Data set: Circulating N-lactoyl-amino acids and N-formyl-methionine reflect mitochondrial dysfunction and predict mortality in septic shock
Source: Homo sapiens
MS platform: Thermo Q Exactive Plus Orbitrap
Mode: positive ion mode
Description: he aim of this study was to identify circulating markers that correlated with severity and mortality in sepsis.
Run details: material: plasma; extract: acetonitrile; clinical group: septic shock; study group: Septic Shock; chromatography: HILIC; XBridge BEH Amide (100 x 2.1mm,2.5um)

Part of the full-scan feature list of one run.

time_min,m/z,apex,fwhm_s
1.99,225.069,1.3e6,14
1.99,114.091,7.3e5,34
1.99,223.054,6.5e5,22
1.99,195.123,6.2e5,12
1.99,476.307,4.7e5,17
1.99,72.081,4.1e5,41
1.99,875.789,3.3e5,40
1.99,900.800,2.7e5,39
1.99,158.060,2.2e5,26
1.99,132.044,1.9e5,16
1.99,157.076,1.5e5,14
1.99,903.820,1.3e5,41
1.99,188.128,1.2e5,12
1.99,322.120,7.6e4,7
2.01,432.280,6.5e5,17
2.01,522.287,1.7e5,15
2.01,245.203,1.4e5,5
2.01,190.065,1.1e5,13
2.01,158.084,1.0e5,9
2.01,187.132,9.2e4,10
2.03,171.113,7.2e4,25
2.05,258.066,1.1e6,13
2.05,143.082,1.1e6,12
2.05,214.065,8.2e5,13
2.05,874.785,4.7e5,42
2.05,303.112,4.6e5,15
2.05,143.118,3.7e5,14
2.05,216.080,3.7e5,13
2.05,186.126,2.3e5,12
2.05,224.038,1.8e5,20
2.05,254.085,1.7e5,23
2.05,101.071,1.4e5,15
2.05,909.546,1.4e5,9
2.05,223.084,1.3e5,14
2.05,345.231,1.2e5,12
2.05,168.123,9.6e4,23
2.05,281.107,8.6e4,12
2.05,142.086,7.4e4,13
2.07,125.107,8.0e5,12
2.07,207.110,7.7e5,13
2.07,330.170,4.4e5,17
2.07,165.066,3.6e5,12
2.07,904.591,3.1e5,9
2.07,848.770,1.9e5,37
2.07,91.054,1.9e5,52
2.07,230.186,1.7e5,13
2.07,99.055,1.4e5,99
2.07,213.121,1.4e5,17
2.07,298.097,1.3e5,14
2.07,226.180,1.2e5,15
2.07,227.176,1.0e5,16
2.07,379.248,1.0e5,22
2.07,135.092,9.8e4,19
2.07,262.069,9.7e4,26
2.07,628.538,9.6e4,6
2.07,191.082,8.9e4,10
2.07,915.812,8.1e4,45
2.09,330.246,1.5e5,20
2.09,206.051,7.8e4,14
2.11,126.066,1.5e6,12
2.11,173.129,4.4e5,12
2.11,95.049,2.2e5,29
2.11,902.816,2.0e5,45
2.11,198.124,1.2e5,12
2.11,357.279,1.2e5,19
2.11,489.315,1.2e5,24
2.11,137.096,1.1e5,23
2.11,304.230,1.1e5,19
2.11,244.052,1.1e5,25
2.11,108.056,1.1e5,11
2.11,140.082,1.0e5,14
2.11,193.122,1.0e5,28
2.11,84.056,1.0e5,11
2.11,423.274,9.4e4,22
2.11,392.102,9.2e4,13
2.11,349.139,8.6e4,19
2.11,272.059,8.5e4,23
2.11,887.562,7.2e4,7
2.12,261.065,1.2e6,27
2.12,299.139,9.7e5,16
2.12,212.118,9.5e5,19
2.12,313.133,9.0e5,14
2.12,179.143,5.1e5,27
2.12,399.139,5.0e5,26
2.12,337.165,2.9e5,27
2.12,251.176,2.8e5,15
2.12,877.804,2.3e5,43
2.12,303.218,2.3e5,19
2.12,167.082,2.2e5,11
2.12,410.327,1.8e5,13
2.12,564.359,1.8e5,20
2.12,289.097,1.6e5,13
2.12,239.048,1.6e5,21
2.12,384.079,1.5e5,20
2.12,464.236,1.5e5,22
2.12,337.143,1.5e5,27
2.12,415.113,1.4e5,20
2.12,570.356,1.4e5,21
2.12,250.093,1.3e5,12
2.12,608.385,1.2e5,17
2.12,98.060,1.2e5,16
2.12,328.231,1.1e5,17
2.12,200.128,1.1e5,25
2.12,218.104,1.0e5,8
2.12,445.288,9.7e4,18
2.12,851.788,9.3e4,41
2.12,301.203,9.2e4,24
2.12,508.340,8.3e4,18
2.12,464.182,7.5e4,9
2.12,148.039,7.2e4,45
2.14,101.035,6.5e5,11
2.14,400.233,5.0e5,12
2.14,230.059,4.1e5,11
2.14,156.077,3.5e5,23
2.14,379.163,2.9e5,21
2.14,188.103,2.4e5,11
2.14,588.213,7.6e4,11
2.14,334.117,7.6e4,18
2.16,195.113,1.4e5,13
2.16,244.191,1.1e5,20
2.16,880.590,8.2e4,8
2.16,319.154,7.2e4,21
2.18,104.071,1.4e6,11
2.18,428.069,1.3e6,20
2.18,194.104,1.0e6,12
2.18,463.233,4.9e5,26
2.18,343.267,2.2e5,24
2.18,226.082,2.0e5,11
2.18,123.047,1.9e5,11
2.18,372.226,1.6e5,25
2.18,510.356,1.5e5,21
2.18,324.136,1.3e5,20
2.18,149.063,9.5e4,8
2.18,401.262,9.2e4,19
2.18,301.118,8.4e4,18
2.18,575.503,8.0e4,8
2.18,229.155,7.6e4,7
2.18,87.044,7.4e4,7
2.18,652.411,7.3e4,17
2.20,274.119,1.4e6,14
2.20,302.215,1.1e6,20
2.20,394.135,8.6e5,21
2.20,568.340,4.9e5,26
2.20,134.081,3.1e5,11
2.20,86.060,3.1e5,13
2.20,333.144,2.5e5,19
2.20,153.059,2.0e5,7
2.20,75.055,1.9e5,27
2.20,850.785,1.5e5,40
2.20,278.114,1.3e5,19
2.20,731.325,1.1e5,16
2.20,753.307,1.1e5,21
2.20,878.809,1.0e5,32
2.20,401.236,9.5e4,12
2.20,496.378,9.3e4,21
2.20,158.056,8.9e4,16
2.20,141.018,8.9e4,28
2.20,852.559,8.8e4,9
2.22,167.074,6.5e5,11
2.22,395.128,2.6e5,22
2.22,153.056,8.0e4,14
2.22,482.361,7.8e4,19
2.24,544.339,1.5e6,24
2.24,122.081,1.0e6,26
2.24,251.049,2.9e5,18
2.24,527.297,2.4e5,22
2.24,658.287,2.0e5,21
2.24,481.312,1.9e5,24
2.24,250.107,1.5e5,20
2.24,257.157,1.0e5,20
2.24,599.380,9.2e4,21
2.24,221.154,7.4e4,23
2.24,277.144,7.4e4,26
2.26,371.170,1.4e6,20
2.26,502.293,9.8e5,25
2.26,274.184,9.2e5,21
2.26,353.159,8.6e5,21
2.26,169.097,7.3e5,19
2.26,494.324,6.7e5,23
2.26,300.200,5.5e5,28
2.26,149.096,5.1e5,21
2.26,335.149,4.3e5,19
2.26,154.063,4.2e5,14
2.26,151.097,3.9e5,13
2.26,130.159,3.9e5,15
2.26,413.228,3.9e5,19
2.26,491.152,3.5e5,22
2.26,546.356,3.3e5,22
2.26,486.197,3.2e5,25
2.26,127.087,3.1e5,12
2.26,107.049,3.0e5,20
2.26,135.080,2.8e5,21
2.26,479.296,2.4e5,26
2.26,164.074,2.4e5,12
2.26,299.197,2.2e5,22
2.26,340.248,2.0e5,23
2.26,226.099,1.8e5,7
2.26,416.316,1.6e5,32
2.26,219.138,1.6e5,16
2.26,321.178,1.5e5,21
